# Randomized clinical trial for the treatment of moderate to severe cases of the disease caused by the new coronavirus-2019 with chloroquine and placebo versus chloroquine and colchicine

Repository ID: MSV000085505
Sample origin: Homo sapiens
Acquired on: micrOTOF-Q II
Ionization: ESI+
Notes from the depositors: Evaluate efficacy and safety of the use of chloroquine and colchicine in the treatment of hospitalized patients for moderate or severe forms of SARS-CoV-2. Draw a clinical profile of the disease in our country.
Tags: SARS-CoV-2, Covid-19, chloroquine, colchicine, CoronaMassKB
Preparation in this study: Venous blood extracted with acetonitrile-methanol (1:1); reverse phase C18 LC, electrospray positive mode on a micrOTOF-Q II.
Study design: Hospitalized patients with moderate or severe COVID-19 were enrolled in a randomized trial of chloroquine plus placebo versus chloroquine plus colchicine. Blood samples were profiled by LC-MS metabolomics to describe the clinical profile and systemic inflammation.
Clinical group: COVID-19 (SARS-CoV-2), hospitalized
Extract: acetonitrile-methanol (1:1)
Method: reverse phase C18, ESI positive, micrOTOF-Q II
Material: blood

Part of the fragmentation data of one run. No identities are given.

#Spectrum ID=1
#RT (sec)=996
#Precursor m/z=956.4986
Peak	mz	rel_int
1	506.3616	999
2	502.3340	613
3	371.9779	376
4	504.3530	287
5	625.5889	257
6	274.9825	252
7	88.8969	242
8	380.1592	218
9	808.5926	218
10	104.1075	213
11	373.9999	213
12	470.2433	213
13	809.8224	198
14	789.4216	188

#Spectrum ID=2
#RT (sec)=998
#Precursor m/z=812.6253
Peak	mz	rel_int
1	812.6219	999
2	772.6351	138
3	184.0775	136
4	348.4311	119
5	627.5256	119
6	696.1523	114
7	371.2736	109
8	340.3060	97
9	285.0884	95
10	479.9876	90
11	502.4881	90
12	580.3614	88
13	773.1042	88
14	456.8730	86

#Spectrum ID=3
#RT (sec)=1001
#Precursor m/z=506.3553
Peak	mz	rel_int
1	366.2651	999
2	365.2680	634
3	472.9969	537
4	330.1696	526
5	334.8614	526
6	457.8260	462
7	370.9105	430
8	390.8413	430
9	407.3332	430
10	340.8174	419
11	361.9731	408
12	292.2250	398
13	288.8001	387
14	292.8000	376

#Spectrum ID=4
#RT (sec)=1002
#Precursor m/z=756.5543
Peak	mz	rel_int
1	756.5510	999
2	184.0944	85
3	283.1542	78
4	299.0512	75
5	649.7784	75
6	376.1582	66
7	732.8932	66
8	358.9893	64
9	124.9964	63
10	580.7112	63
11	683.8984	61
12	581.7797	59
13	591.7658	59
14	429.0974	55

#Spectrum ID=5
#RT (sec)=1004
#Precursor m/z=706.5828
Peak	mz	rel_int
1	706.5799	999
2	184.0779	359
3	704.5515	311
4	124.9977	211
5	565.7499	163
6	334.9734	157
7	612.2989	154
8	502.8260	136
9	653.3202	136
10	103.0646	127
11	417.3122	127
12	295.8149	124
13	386.9730	124
14	506.3606	124

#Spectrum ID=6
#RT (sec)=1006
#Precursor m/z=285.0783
Peak	mz	rel_int
1	285.0745	999
2	105.0292	91
3	257.0871	62
4	118.0600	51
5	268.2013	42
6	117.0465	40
7	113.0112	35
8	125.0224	32
9	116.0483	31
10	193.1026	15
11	162.9916	12
12	258.9081	6

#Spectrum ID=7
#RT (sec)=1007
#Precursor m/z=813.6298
Peak	mz	rel_int
1	813.6183	999
2	104.1013	765
3	125.0013	765
4	506.3487	719
5	502.3203	570
6	107.0456	551
7	464.2500	448
8	284.0005	401
9	352.8212	355
10	736.2194	355
11	507.3613	318
12	317.3052	290
13	324.1127	290
14	749.3110	271

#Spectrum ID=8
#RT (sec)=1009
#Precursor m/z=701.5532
Peak	mz	rel_int
1	701.5565	999
2	98.9804	111
3	184.0658	110
4	124.9971	82
5	535.2364	54
6	423.2993	48
7	104.1170	46
8	589.0725	42
9	439.3270	41
10	587.8407	41
11	568.7537	41
12	526.8896	40
13	568.2921	39
14	627.0179	39

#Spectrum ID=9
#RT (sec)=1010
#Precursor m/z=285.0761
Peak	mz	rel_int
1	285.0753	999
2	91.0561	75
3	108.0422	47
4	126.9999	45
5	119.0672	42
6	139.0031	36
7	165.0817	35
8	258.0731	35
9	133.0883	34
10	154.0241	33
11	115.0520	28
12	241.2529	28
13	143.0560	26
14	204.0707	24

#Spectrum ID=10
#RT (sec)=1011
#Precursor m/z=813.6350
Peak	mz	rel_int
1	506.3402	999
2	451.1200	917
3	318.8844	786
4	561.7789	786
5	104.1009	770
6	279.9995	753
7	785.4351	737
8	504.3177	655
9	454.8235	639
10	661.1154	639
11	682.1567	524
12	306.8947	508
13	788.6170	508
14	109.0868	491

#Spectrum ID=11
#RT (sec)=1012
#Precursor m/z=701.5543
Peak	mz	rel_int
1	701.5491	999
2	124.9933	149
3	184.0801	127
4	337.2804	91
5	374.0877	56
6	543.8130	42
7	385.2124	41
8	533.0896	39
9	317.2890	37
10	364.2440	37
11	490.0430	36
12	610.9498	35
13	565.9659	34
14	338.3816	33

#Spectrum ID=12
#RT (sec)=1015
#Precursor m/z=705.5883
Peak	mz	rel_int
1	705.5792	999
2	703.5546	141
3	104.1157	77
4	702.5903	73
5	124.9972	61
6	184.0657	57
7	346.0097	54
8	431.1978	40
9	385.2597	36
10	448.9041	35
11	546.3660	35
12	631.3036	34
13	451.4611	33
14	398.9749	32

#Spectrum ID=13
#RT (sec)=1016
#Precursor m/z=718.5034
Peak	mz	rel_int
1	718.5004	999
2	104.1178	34
3	635.7264	34
4	457.8995	32
5	98.9767	32
6	716.4414	30
7	659.9857	29
8	184.0608	28
9	336.9556	28
10	323.2540	27
11	683.9611	27
12	261.9566	26
13	422.8111	26
14	562.3301	26

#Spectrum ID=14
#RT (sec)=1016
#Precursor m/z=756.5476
Peak	mz	rel_int
1	756.5575	999
2	524.3557	71
3	292.1046	63
4	288.8874	60
5	184.0945	54
6	477.8070	54
7	421.3918	47
8	444.2292	47
9	428.8247	46
10	698.3880	46
11	124.9915	45
12	578.3223	44
13	625.3039	44
14	363.9378	43

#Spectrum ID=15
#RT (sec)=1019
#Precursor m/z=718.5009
Peak	mz	rel_int
1	718.4910	999
2	125.0010	146
3	658.8085	43
4	595.8745	39
5	184.0795	38
6	701.3675	38
7	396.1662	37
8	657.0377	36
9	326.9317	36
10	111.0723	34
11	410.9988	33
12	482.9651	33
13	689.4833	33
14	279.2661	32

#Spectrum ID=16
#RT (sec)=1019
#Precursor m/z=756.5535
Peak	mz	rel_int
1	756.5562	999
2	184.1127	123
3	754.5479	106
4	406.0654	70
5	464.7848	67
6	370.1382	66
7	702.1407	62
8	613.5488	59
9	415.8280	58
10	559.2169	58
11	526.6544	57
12	464.9353	55
13	263.2185	53
14	282.0926	53

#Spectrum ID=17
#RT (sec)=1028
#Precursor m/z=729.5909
Peak	mz	rel_int
1	729.5887	999
2	727.5656	440
3	648.8471	266
4	715.5305	261
5	500.0511	250
6	104.1010	228
7	147.0470	228
8	261.1273	228
9	111.0933	223
10	513.2020	223
11	548.3358	223
12	491.6544	217
13	353.2154	212
14	651.1454	212

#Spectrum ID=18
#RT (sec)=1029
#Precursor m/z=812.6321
Peak	mz	rel_int
1	184.0760	999
2	104.1005	915
3	502.3348	770
4	119.1199	638
5	117.0704	578
6	604.5079	529
7	407.7914	517
8	98.9966	505
9	433.7422	481
10	675.9233	469
11	541.9166	457
12	508.3577	445
13	506.3564	433
14	386.8381	421

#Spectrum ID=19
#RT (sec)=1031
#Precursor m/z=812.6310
Peak	mz	rel_int
1	812.6255	999
2	124.9981	371
3	184.0677	311
4	502.3755	168
5	350.8371	143
6	723.6028	128
7	682.2101	126
8	368.4026	123
9	770.7312	123
10	507.3593	114
11	632.9573	114
12	619.2474	111
13	726.6864	111
14	609.9457	108

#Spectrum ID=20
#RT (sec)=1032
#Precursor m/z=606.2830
Peak	mz	rel_int
1	322.0073	999
2	102.0876	586
3	324.0255	273
4	494.1990	263
5	454.3231	259
6	517.2265	229
7	267.9873	224
8	460.9920	224
9	589.2957	224
10	530.9919	214
11	338.9424	209
12	381.0022	204
13	323.0148	199
14	524.1440	199

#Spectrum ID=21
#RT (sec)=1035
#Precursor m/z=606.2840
Peak	mz	rel_int
1	102.0844	999
2	104.1014	972
3	322.0075	466
4	519.8382	373
5	592.2591	353
6	324.0077	320
7	366.2596	320
8	471.3454	320
9	453.0246	293
10	262.9148	286
11	584.1179	280
12	323.0040	273
13	340.0086	246
14	510.9399	246

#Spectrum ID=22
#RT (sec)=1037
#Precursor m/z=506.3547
Peak	mz	rel_int
1	365.2670	999
2	483.8311	333
3	346.0036	311
4	95.0530	296
5	420.0129	289
6	444.8183	281
7	462.7549	274
8	415.2984	266
9	478.3054	259
10	333.8422	244
11	429.2273	244
12	492.0859	244
13	375.9262	237
14	503.3036	229

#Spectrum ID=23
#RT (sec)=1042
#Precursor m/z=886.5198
Peak	mz	rel_int
1	104.1003	999
2	267.9949	745
3	870.5280	729
4	579.1296	714
5	497.1903	698
6	871.5023	682
7	872.5624	682
8	309.2229	650
9	544.5666	634
10	372.9923	602
11	396.0066	587
12	606.2778	587
13	411.0894	571
14	622.1259	555

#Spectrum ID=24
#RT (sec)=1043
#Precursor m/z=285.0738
Peak	mz	rel_int
1	285.0716	999
2	91.0421	94
3	193.2035	43
4	109.8487	36
5	118.0558	36
6	203.0939	35
7	257.0920	33
8	259.0665	30
9	92.0817	26
10	120.1168	18
11	190.8570	15
12	147.1708	13
13	139.8539	13
14	258.7296	10

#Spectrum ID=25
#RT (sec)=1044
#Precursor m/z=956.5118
Peak	mz	rel_int
1	506.3531	999
2	507.3640	474
3	502.3317	437
4	808.5817	423
5	373.9899	353
6	603.5145	307
7	110.0809	246
8	289.9669	246
9	503.3163	242
10	626.5359	232
11	397.0185	223
12	356.0147	218
13	461.2022	205
14	496.8900	200

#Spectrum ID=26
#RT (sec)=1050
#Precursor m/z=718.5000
Peak	mz	rel_int
1	718.4986	999
2	124.9951	107
3	716.4473	32
4	98.9769	28
5	185.0864	28
6	596.9472	28
7	580.8801	26
8	564.9965	26
9	543.1443	25
10	539.8606	25
11	713.5509	25
12	104.0935	24
13	562.1796	24
14	321.9776	23

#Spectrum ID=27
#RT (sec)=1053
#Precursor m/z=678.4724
Peak	mz	rel_int
1	678.4686	999
2	125.0008	106
3	184.0825	40
4	107.0838	28
5	486.2823	27
6	571.8079	27
7	104.1006	25
8	675.4510	23
9	413.1415	22
10	574.4377	22
11	660.3754	22
12	478.3552	20
13	534.3547	20
14	465.2637	19

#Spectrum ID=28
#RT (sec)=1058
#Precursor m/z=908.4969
Peak	mz	rel_int
1	307.9801	999
2	787.6133	924
3	306.9849	775
4	538.8947	626
5	651.4988	611
6	394.9481	537
7	686.5005	522
8	299.1386	492
9	311.1115	477
10	369.1429	477
11	372.8617	477
12	493.1456	477
13	503.3271	462
14	849.5471	447

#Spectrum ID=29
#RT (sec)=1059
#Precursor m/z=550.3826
Peak	mz	rel_int
1	550.3774	999
2	104.1004	342
3	532.3586	258
4	125.0012	235
5	533.3841	200
6	501.8813	174
7	291.1118	171
8	511.0072	132
9	469.7732	126
10	328.9761	122
11	368.3267	122
12	439.7888	122
13	310.9144	119
14	532.1573	119

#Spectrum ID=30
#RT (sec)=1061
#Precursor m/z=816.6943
Peak	mz	rel_int
1	366.9832	999
2	184.1087	979
3	463.8268	823
4	284.0337	803
5	788.6087	744
6	808.5694	744
7	502.3181	725
8	551.1884	725
9	478.2947	705
10	773.4011	705
11	801.0682	686
12	662.9628	666
13	786.6373	666
14	230.1727	646

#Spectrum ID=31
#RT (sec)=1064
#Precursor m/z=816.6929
Peak	mz	rel_int
1	816.6922	999
2	579.4223	609
3	104.1017	562
4	363.9256	562
5	503.3041	517
6	502.3021	505
7	308.9243	494
8	497.1167	482
9	641.2005	448
10	801.6030	425
11	266.9842	413
12	634.6760	402
13	672.4176	402
14	797.0878	402

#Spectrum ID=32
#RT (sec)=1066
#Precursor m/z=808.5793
Peak	mz	rel_int
1	808.5718	999
2	184.0744	247
3	146.9763	229
4	124.9964	188
5	750.5000	126
6	104.1079	81
7	109.0985	78
8	627.5361	78
9	749.4774	75
10	460.5323	70
11	484.7757	68
12	756.9496	65
13	396.0370	59
14	595.6874	57

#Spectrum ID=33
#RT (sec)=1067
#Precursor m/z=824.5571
Peak	mz	rel_int
1	313.1760	999
2	522.2882	888
3	609.8718	888
4	496.2182	851
5	604.5235	796
6	213.7735	740
7	553.7332	740
8	657.0216	721
9	503.3539	666
10	302.2303	647
11	443.2941	647
12	305.9657	629
13	640.5093	629
14	295.2266	611

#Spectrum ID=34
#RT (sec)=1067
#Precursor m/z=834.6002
Peak	mz	rel_int
1	486.2849	999
2	636.3781	943
3	104.0963	906
4	728.5544	906
5	334.1586	870
6	752.8336	796
7	576.5054	777
8	537.5134	703
9	817.5999	703
10	535.4824	685
11	476.3809	666
12	549.8635	666
13	363.9704	629
14	623.7646	629

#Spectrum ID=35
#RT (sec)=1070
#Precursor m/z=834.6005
Peak	mz	rel_int
1	834.5980	999
2	800.3657	963
3	387.3816	908
4	283.9988	799
5	323.9956	781
6	397.2203	781
7	575.5170	726
8	652.0054	726
9	650.5971	708
10	675.4001	690
11	93.0639	672
12	592.3605	672
13	591.3006	654
14	744.1649	636

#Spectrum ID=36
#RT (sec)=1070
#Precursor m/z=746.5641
Peak	mz	rel_int
1	547.3298	999
2	744.5506	648
3	743.5352	275
4	393.2907	205
5	549.3411	199
6	474.1651	182
7	690.1839	182
8	535.9634	152
9	315.0430	146
10	548.3497	146
11	526.3057	139
12	410.1546	136
13	601.4920	132
14	715.5268	132

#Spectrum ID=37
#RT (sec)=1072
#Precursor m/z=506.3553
Peak	mz	rel_int
1	365.2715	999
2	319.1895	298
3	278.8867	254
4	396.1511	232
5	104.1127	221
6	292.9422	221
7	350.9066	193
8	473.1550	193
9	388.9431	188
10	354.3628	182
11	356.1787	182
12	386.9104	182
13	425.9781	177
14	422.8100	171

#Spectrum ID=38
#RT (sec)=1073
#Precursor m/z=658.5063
Peak	mz	rel_int
1	459.2758	999
2	658.5012	798
3	460.2825	132
4	641.4741	81
5	415.2513	76
6	597.2547	70
7	279.1300	69
8	105.0632	66
9	442.9048	66
10	304.9462	58
11	599.7053	58
12	616.7801	56
13	502.3182	49
14	296.9475	48

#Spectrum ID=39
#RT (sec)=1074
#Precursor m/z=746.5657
Peak	mz	rel_int
1	746.5633	999
2	547.3262	664
3	744.5674	118
4	548.3239	86
5	607.8090	83
6	145.9073	72
7	563.2584	72
8	503.2790	70
9	650.4694	70
10	404.9987	67
11	425.9684	67
12	598.5460	64
13	729.5380	64
14	646.2379	61

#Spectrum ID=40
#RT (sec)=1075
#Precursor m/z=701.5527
Peak	mz	rel_int
1	701.5483	999
2	503.3123	487
3	104.1011	452
4	184.0727	237
5	504.3092	158
6	459.2786	138
7	124.9945	103
8	685.5338	97
9	699.5302	84
10	655.3869	74
11	98.9818	72
12	423.3101	69
13	371.8520	66
14	391.9771	66

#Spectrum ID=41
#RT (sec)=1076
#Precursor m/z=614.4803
Peak	mz	rel_int
1	415.2533	999
2	614.4855	428
3	416.2539	401
4	133.0847	135
5	598.4513	130
6	599.4625	97
7	426.3010	95
8	337.2800	87
9	371.2220	85
10	290.0060	78
11	265.1542	72
12	283.1715	72
13	269.1903	71
14	434.8950	71

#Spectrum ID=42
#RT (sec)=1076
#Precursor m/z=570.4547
Peak	mz	rel_int
1	371.2281	999
2	372.2263	121
3	567.3264	43
4	283.1859	42
5	89.0504	38
6	373.2210	38
7	490.8118	37
8	372.9858	35
9	381.3097	34
10	554.5051	34
11	339.1559	34
12	431.8763	33
13	367.0243	32
14	373.3455	31

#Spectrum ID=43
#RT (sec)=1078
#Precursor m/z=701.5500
Peak	mz	rel_int
1	701.5522	999
2	503.2979	314
3	124.9965	224
4	104.0950	127
5	184.0727	122
6	643.3840	66
7	98.9862	61
8	323.2548	57
9	438.9656	57
10	523.2158	56
11	641.3818	54
12	663.9988	52
13	302.0034	48
14	311.8188	46

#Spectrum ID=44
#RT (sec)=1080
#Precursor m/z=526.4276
Peak	mz	rel_int
1	327.1967	999
2	328.1983	248
3	524.3617	236
4	96.0762	90
5	369.8936	90
6	309.1825	85
7	150.9780	79
8	504.8387	76
9	285.0900	74
10	526.4271	74
11	98.9760	72
12	333.0908	72
13	350.0093	69
14	388.9283	65

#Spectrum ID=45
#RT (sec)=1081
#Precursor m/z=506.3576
Peak	mz	rel_int
1	365.2704	999
2	104.1010	524
3	268.9630	296
4	346.0050	290
5	294.2549	240
6	367.2654	240
7	405.9059	240
8	312.1566	229
9	348.8693	229
10	383.9131	229
11	368.9058	223
12	446.9413	212
13	462.1541	201
14	421.1599	195

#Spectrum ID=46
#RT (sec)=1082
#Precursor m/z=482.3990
Peak	mz	rel_int
1	283.1763	999
2	429.3350	391
3	133.0863	261
4	440.7879	169
5	480.2517	134
6	284.2381	124
7	278.9971	118
8	372.2283	118
9	416.2794	118
10	315.2259	115
11	465.4010	111
12	187.2242	102
13	411.8865	102
14	293.8154	99

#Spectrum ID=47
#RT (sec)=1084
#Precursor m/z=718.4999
Peak	mz	rel_int
1	718.5005	999
2	124.9982	39
3	716.4935	30
4	576.4878	24
5	86.0881	23
6	624.0311	21
7	487.0704	20
8	98.9743	19
9	294.2679	18
10	309.9422	18
11	452.3189	17
12	484.2114	17
13	328.1138	17
14	504.3540	17

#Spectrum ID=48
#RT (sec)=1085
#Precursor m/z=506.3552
Peak	mz	rel_int
1	365.2615	999
2	255.7891	195
3	412.0784	187
4	366.2705	178
5	461.1236	153
6	319.2555	145
7	360.1651	137
8	463.1524	137
9	346.0143	133
10	377.2469	129
11	393.2496	129
12	339.2659	108
13	413.9207	108
14	111.9550	104

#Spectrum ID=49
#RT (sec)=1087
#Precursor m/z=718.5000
Peak	mz	rel_int
1	718.4974	999
2	124.9955	156
3	184.0764	72
4	437.9605	33
5	568.1438	33
6	716.4366	33
7	711.0575	32
8	716.0635	31
9	532.9198	29
10	592.2570	27
11	104.1096	26
12	585.0743	25
13	185.0786	25
14	560.6844	25

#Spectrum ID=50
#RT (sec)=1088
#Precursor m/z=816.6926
Peak	mz	rel_int
1	786.5898	999
2	696.4658	681
3	115.0252	605
4	767.4685	590
5	726.4582	575
6	380.1988	560
7	426.2166	530
8	276.9240	515
9	769.4802	515
10	566.5856	500
11	788.5962	484
12	129.1037	454
13	374.9976	424
14	557.4666	393

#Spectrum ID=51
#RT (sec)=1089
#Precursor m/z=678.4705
Peak	mz	rel_int
1	678.4681	999
2	184.0741	80
3	98.9803	59
4	86.0931	33
5	581.5215	31
6	674.7811	30
7	483.1538	29
8	394.2011	27
9	600.4778	26
10	104.1083	23
11	536.4659	23
12	370.0081	22
13	644.8844	22
14	109.1027	22

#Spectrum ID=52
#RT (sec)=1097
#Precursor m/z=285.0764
Peak	mz	rel_int
1	285.0730	999
2	125.0113	56
3	259.0833	41
4	165.0772	29
5	257.0768	28
6	106.0877	19
7	154.0350	17
8	207.0940	16
9	242.2328	11
10	202.8093	10
11	268.0997	6
12	119.0705	5

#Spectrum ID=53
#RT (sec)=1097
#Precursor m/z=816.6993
Peak	mz	rel_int
1	507.3647	999
2	580.0947	638
3	293.0711	478
4	457.1865	457
5	270.1632	436
6	732.3014	393
7	739.5731	383
8	808.6605	372
9	785.6125	351
10	322.0030	340
11	719.0286	319
12	803.4952	319
13	184.1153	298
14	433.8925	298

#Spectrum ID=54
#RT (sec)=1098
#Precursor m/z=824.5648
Peak	mz	rel_int
1	735.4454	999
2	816.5705	999
3	101.0739	937
4	404.9901	728
5	791.4710	728
6	632.6155	687
7	709.9044	666
8	503.3524	645
9	808.5985	645
10	550.4929	624
11	621.0325	624
12	762.7884	624
13	264.3017	604
14	505.3200	562

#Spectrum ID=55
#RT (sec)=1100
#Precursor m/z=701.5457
Peak	mz	rel_int
1	124.9991	999
2	503.3223	788
3	661.2307	596
4	184.0719	587
5	104.1046	504
6	310.1321	495
7	374.0538	412
8	505.7889	403
9	337.2664	357
10	518.9946	348
11	292.9694	312
12	483.9615	312
13	612.9438	312
14	630.0678	312

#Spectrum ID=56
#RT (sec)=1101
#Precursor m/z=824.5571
Peak	mz	rel_int
1	588.2889	999
2	766.4924	999
3	724.3719	917
4	514.8711	856
5	765.4489	856
6	528.3820	836
7	104.1380	815
8	449.8821	795
9	112.1286	774
10	616.2613	754
11	443.1956	734
12	549.4727	714
13	809.5567	714
14	400.8219	673

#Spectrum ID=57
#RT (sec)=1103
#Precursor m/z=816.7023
Peak	mz	rel_int
1	816.6975	999
2	502.3681	547
3	283.9926	394
4	800.4018	292
5	618.2117	277
6	274.9947	262
7	633.6219	262
8	547.2383	255
9	791.2035	248
10	714.9005	241
11	728.7609	241
12	635.4559	233
13	526.2433	226
14	303.0981	204

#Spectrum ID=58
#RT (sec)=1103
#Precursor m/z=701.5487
Peak	mz	rel_int
1	701.5485	999
2	503.2994	194
3	124.9950	184
4	641.3611	165
5	184.0713	153
6	364.2526	122
7	263.2630	117
8	104.1014	115
9	509.4873	105
10	337.0061	103
11	98.9817	96
12	504.3074	96
13	624.0263	96
14	530.3115	84

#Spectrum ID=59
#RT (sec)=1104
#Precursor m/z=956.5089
Peak	mz	rel_int
1	502.3233	999
2	506.3718	731
3	507.3579	393
4	374.0000	366
5	421.8951	216
6	443.2596	209
7	371.9852	202
8	124.9999	191
9	321.2119	178
10	341.0696	157
11	503.3381	153
12	803.8701	150
13	348.1205	146
14	607.5837	143

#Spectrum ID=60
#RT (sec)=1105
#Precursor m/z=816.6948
Peak	mz	rel_int
1	284.0048	999
2	723.5708	639
3	98.9756	511
4	184.0727	511
5	575.9344	500
6	265.9856	476
7	756.2122	465
8	810.5452	453
9	393.0104	430
10	416.1492	430
11	307.9760	418
12	760.5513	418
13	503.3338	407
14	760.9958	407

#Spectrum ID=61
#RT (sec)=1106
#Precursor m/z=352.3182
Peak	mz	rel_int
1	335.2986	999
2	336.2804	434
3	95.0845	417
4	347.8832	417
5	294.3119	303
6	184.0740	285
7	265.2595	274
8	329.8848	274
9	117.0688	268
10	280.2335	251
11	336.4000	251
12	107.0810	240
13	135.1063	234
14	305.2154	228

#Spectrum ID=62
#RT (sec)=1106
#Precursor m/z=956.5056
Peak	mz	rel_int
1	506.3734	999
2	503.3253	772
3	502.3360	696
4	443.2548	517
5	374.9944	510
6	447.2886	475
7	400.9383	289
8	772.5897	282
9	359.1640	276
10	809.8203	276
11	448.2852	262
12	355.9781	255
13	372.0088	248
14	507.3463	234

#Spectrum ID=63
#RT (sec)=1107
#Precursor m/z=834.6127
Peak	mz	rel_int
1	834.6221	999
2	651.5355	382
3	269.0049	357
4	482.6530	357
5	411.1754	317
6	433.8721	317
7	453.8835	317
8	502.3409	317
9	790.4739	317
10	356.1653	309
11	604.5152	309
12	636.3442	300
13	517.3760	292
14	365.0923	276

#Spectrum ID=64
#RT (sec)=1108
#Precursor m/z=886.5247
Peak	mz	rel_int
1	268.0076	999
2	284.0036	999
3	262.0672	752
4	327.0278	691
5	605.5225	530
6	870.4548	530
7	834.5527	518
8	808.5681	506
9	869.4788	506
10	759.4483	493
11	786.6111	493
12	282.0320	481
13	602.3591	481
14	844.5901	456

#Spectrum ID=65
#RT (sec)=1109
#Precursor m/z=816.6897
Peak	mz	rel_int
1	816.6809	999
2	786.6020	478
3	184.0761	401
4	668.7089	401
5	264.2287	384
6	439.3955	384
7	291.9809	376
8	801.5869	376
9	125.0174	359
10	355.0504	341
11	700.3483	324
12	550.9407	316
13	530.2526	307
14	483.7709	282

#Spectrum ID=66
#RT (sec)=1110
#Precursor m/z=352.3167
Peak	mz	rel_int
1	335.2961	999
2	95.0774	455
3	307.2949	329
4	115.9571	158
5	288.9980	152
6	125.1503	145
7	107.0932	139
8	324.8623	133
9	338.1023	133
10	329.8844	123
11	121.1086	117
12	128.1363	117
13	308.3053	111
14	111.0714	107

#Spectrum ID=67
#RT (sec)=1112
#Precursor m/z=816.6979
Peak	mz	rel_int
1	800.5792	999
2	285.0818	976
3	334.0105	953
4	494.1727	886
5	104.0965	862
6	504.3276	840
7	105.1063	817
8	305.9738	794
9	582.2352	772
10	349.9929	727
11	759.5752	727
12	379.1729	681
13	663.7421	681
14	390.3623	658

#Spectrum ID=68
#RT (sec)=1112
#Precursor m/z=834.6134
Peak	mz	rel_int
1	309.0070	999
2	651.5394	905
3	104.0984	848
4	268.0036	792
5	506.3607	792
6	147.9688	754
7	803.3664	754
8	720.3062	735
9	353.9995	716
10	502.3317	716
11	381.9830	698
12	375.2943	659
13	460.9557	659
14	366.1323	603

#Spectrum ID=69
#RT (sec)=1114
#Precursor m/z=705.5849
Peak	mz	rel_int
1	703.5619	999
2	685.5741	373
3	125.0164	360
4	615.3633	348
5	286.8248	316
6	634.3400	297
7	184.0847	291
8	302.0519	285
9	389.2810	266
10	381.1920	259
11	275.9920	253
12	503.3107	253
13	504.3276	247
14	523.4200	240

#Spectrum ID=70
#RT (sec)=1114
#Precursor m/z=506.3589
Peak	mz	rel_int
1	365.2711	999
2	475.7670	423
3	330.2096	307
4	504.2900	292
5	367.2569	284
6	89.9813	277
7	482.7498	277
8	443.2947	230
9	470.2776	230
10	346.2447	223
11	373.1120	223
12	388.8047	200
13	314.3154	184
14	326.9962	184

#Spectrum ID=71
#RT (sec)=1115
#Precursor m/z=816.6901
Peak	mz	rel_int
1	816.7013	999
2	786.5961	402
3	291.0224	337
4	587.7836	266
5	637.4435	230
6	104.1019	225
7	616.3531	213
8	701.3784	207
9	98.9697	201
10	783.4848	201
11	801.5920	201
12	353.9906	183
13	283.9936	177
14	267.9586	171

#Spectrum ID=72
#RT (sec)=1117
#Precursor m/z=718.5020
Peak	mz	rel_int
1	718.4982	999
2	124.9924	64
3	104.0999	52
4	184.0757	42
5	364.7834	23
6	306.8803	20
7	575.5248	20
8	393.3033	18
9	651.2383	18
10	366.9941	17
11	652.5392	16
12	716.4729	16
13	98.9800	16
14	675.2181	16

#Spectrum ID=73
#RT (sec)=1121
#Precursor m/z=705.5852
Peak	mz	rel_int
1	705.5837	999
2	703.5581	256
3	125.0276	108
4	185.0752	99
5	184.0654	82
6	685.5300	81
7	503.3315	78
8	670.1663	73
9	239.8429	70
10	522.8223	69
11	546.7429	69
12	670.4112	69
13	559.2725	62
14	321.1782	61

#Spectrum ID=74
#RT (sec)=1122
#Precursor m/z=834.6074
Peak	mz	rel_int
1	283.9922	999
2	104.1017	975
3	265.2581	658
4	367.0133	634
5	125.0227	621
6	650.5684	524
7	696.3029	500
8	775.5113	487
9	487.2925	439
10	102.1027	426
11	538.1722	402
12	575.4824	402
13	786.5390	402
14	253.9954	390

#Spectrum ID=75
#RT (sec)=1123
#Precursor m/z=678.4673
Peak	mz	rel_int
1	678.4640	999
2	124.9961	85
3	676.4504	32
4	258.9063	24
5	286.0898	23
6	285.8246	23
7	185.0711	22
8	87.0775	21
9	661.4303	21
10	104.1158	21
11	432.1062	21
12	506.3782	21
13	474.0011	20
14	513.1791	19

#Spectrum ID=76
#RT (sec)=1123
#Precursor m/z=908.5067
Peak	mz	rel_int
1	305.9731	999
2	104.1173	863
3	306.9812	728
4	335.1569	592
5	564.2161	592
6	834.4814	518
7	866.2723	506
8	463.7219	493
9	284.0043	456
10	628.5620	456
11	786.6226	456
12	264.2602	444
13	657.3870	432
14	412.2640	419

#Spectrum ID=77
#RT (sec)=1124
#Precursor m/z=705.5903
Peak	mz	rel_int
1	703.5751	999
2	124.9985	348
3	397.3995	309
4	483.8812	264
5	662.4222	264
6	595.2247	251
7	292.2238	232
8	556.9092	232
9	184.1217	226
10	702.5348	219
11	344.9167	206
12	703.3333	206
13	621.4283	200
14	629.4139	200

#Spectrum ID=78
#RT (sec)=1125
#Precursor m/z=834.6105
Peak	mz	rel_int
1	284.0017	999
2	311.0849	944
3	453.7901	777
4	559.3218	777
5	442.4138	759
6	718.4800	759
7	808.5908	703
8	731.5684	666
9	444.2286	648
10	546.3276	648
11	809.6516	629
12	508.3366	592
13	575.5050	592
14	576.4929	574

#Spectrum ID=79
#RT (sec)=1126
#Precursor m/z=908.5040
Peak	mz	rel_int
1	306.9693	999
2	808.5899	938
3	305.9829	754
4	284.0002	540
5	445.2987	530
6	287.9348	510
7	582.9321	489
8	893.5639	449
9	105.1241	367
10	396.0246	357
11	463.2936	357
12	104.1156	347
13	554.2151	347
14	655.3529	347

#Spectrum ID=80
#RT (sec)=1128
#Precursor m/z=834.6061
Peak	mz	rel_int
1	283.9908	999
2	314.0404	406
3	104.1035	398
4	269.0016	346
5	322.0832	338
6	464.1614	338
7	609.8068	323
8	719.5046	323
9	105.1067	300
10	479.1629	278
11	524.2211	278
12	652.7435	278
13	801.3542	278
14	392.3694	270

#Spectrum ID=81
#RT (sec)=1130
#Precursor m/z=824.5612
Peak	mz	rel_int
1	824.5631	999
2	792.8551	412
3	415.2362	391
4	533.5961	381
5	780.6207	350
6	256.0216	309
7	766.4932	309
8	466.2539	299
9	282.1562	278
10	459.3585	268
11	555.3553	268
12	769.4852	268
13	630.3871	258
14	288.7771	247

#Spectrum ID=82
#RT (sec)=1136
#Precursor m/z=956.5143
Peak	mz	rel_int
1	506.3585	999
2	502.3236	972
3	503.3539	450
4	371.9758	309
5	104.1013	304
6	809.5796	295
7	507.3635	291
8	808.5869	272
9	353.9815	259
10	512.3250	259
11	448.2979	241
12	261.1939	213
13	664.5132	213
14	502.4743	204

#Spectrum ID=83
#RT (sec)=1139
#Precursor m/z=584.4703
Peak	mz	rel_int
1	371.2308	999
2	283.1819	165
3	337.1839	151
4	506.3471	97
5	404.9262	93
6	349.8581	89
7	339.1694	83
8	372.2205	83
9	389.8589	81
10	428.8871	79
11	569.3884	77
12	327.1945	75
13	424.8755	72
14	502.3839	72

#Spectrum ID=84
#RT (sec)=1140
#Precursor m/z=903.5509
Peak	mz	rel_int
1	888.5310	999
2	869.4938	880
3	305.9768	721
4	870.5153	714
5	284.9934	634
6	284.0107	595
7	591.2867	531
8	549.2412	516
9	887.4897	491
10	296.0011	420
11	283.0257	396
12	555.4228	389
13	184.0752	365
14	555.2631	365

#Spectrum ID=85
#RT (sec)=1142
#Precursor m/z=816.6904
Peak	mz	rel_int
1	816.6814	999
2	808.5694	402
3	786.5836	327
4	538.5165	217
5	285.0729	203
6	102.0802	190
7	504.3119	190
8	124.9909	181
9	506.3489	181
10	659.7759	177
11	578.3644	168
12	184.0810	164
13	368.1694	164
14	758.4851	155

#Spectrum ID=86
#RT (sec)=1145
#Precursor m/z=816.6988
Peak	mz	rel_int
1	816.7013	999
2	124.9890	299
3	705.0688	278
4	267.0244	273
5	770.4646	227
6	789.6545	227
7	381.9911	216
8	105.0314	196
9	509.3588	196
10	686.4323	196
11	603.5109	190
12	758.4644	190
13	502.3125	170
14	677.5433	170

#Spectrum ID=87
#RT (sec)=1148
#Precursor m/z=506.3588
Peak	mz	rel_int
1	365.2690	999
2	377.3426	369
3	304.8966	275
4	96.0363	268
5	325.9523	268
6	375.1843	268
7	495.8225	253
8	381.9484	246
9	301.8567	239
10	429.1524	239
11	309.1909	232
12	441.7831	232
13	430.9412	203
14	373.1727	195

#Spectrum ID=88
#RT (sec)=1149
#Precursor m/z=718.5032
Peak	mz	rel_int
1	718.4997	999
2	124.9934	92
3	184.0775	42
4	503.2978	39
5	716.4921	27
6	295.2190	24
7	420.1605	24
8	319.9952	21
9	668.4209	20
10	272.9237	19
11	365.0948	19
12	117.0801	17
13	117.0069	16
14	339.2841	16

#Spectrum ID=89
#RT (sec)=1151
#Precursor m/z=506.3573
Peak	mz	rel_int
1	365.2714	999
2	104.1011	304
3	355.2567	297
4	458.1865	290
5	133.9658	283
6	408.3822	270
7	416.3208	270
8	95.0832	257
9	91.0474	250
10	378.1036	250
11	442.9767	230
12	373.0811	223
13	338.3246	203
14	334.9777	196

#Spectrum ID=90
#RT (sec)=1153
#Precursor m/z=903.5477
Peak	mz	rel_int
1	604.5157	999
2	267.9971	894
3	284.9851	864
4	889.5496	774
5	870.5017	766
6	888.5220	616
7	887.5249	579
8	283.9834	541
9	265.9861	511
10	584.2374	511
11	871.6296	473
12	808.5635	436
13	688.4445	406
14	869.4924	398

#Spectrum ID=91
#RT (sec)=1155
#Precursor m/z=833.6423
Peak	mz	rel_int
1	651.5583	999
2	818.5826	832
3	650.5489	711
4	769.4664	681
5	603.5391	651
6	329.2332	621
7	698.8717	621
8	728.5797	590
9	816.3845	560
10	611.5731	545
11	643.9433	515
12	800.3925	515
13	267.9926	500
14	309.0380	500
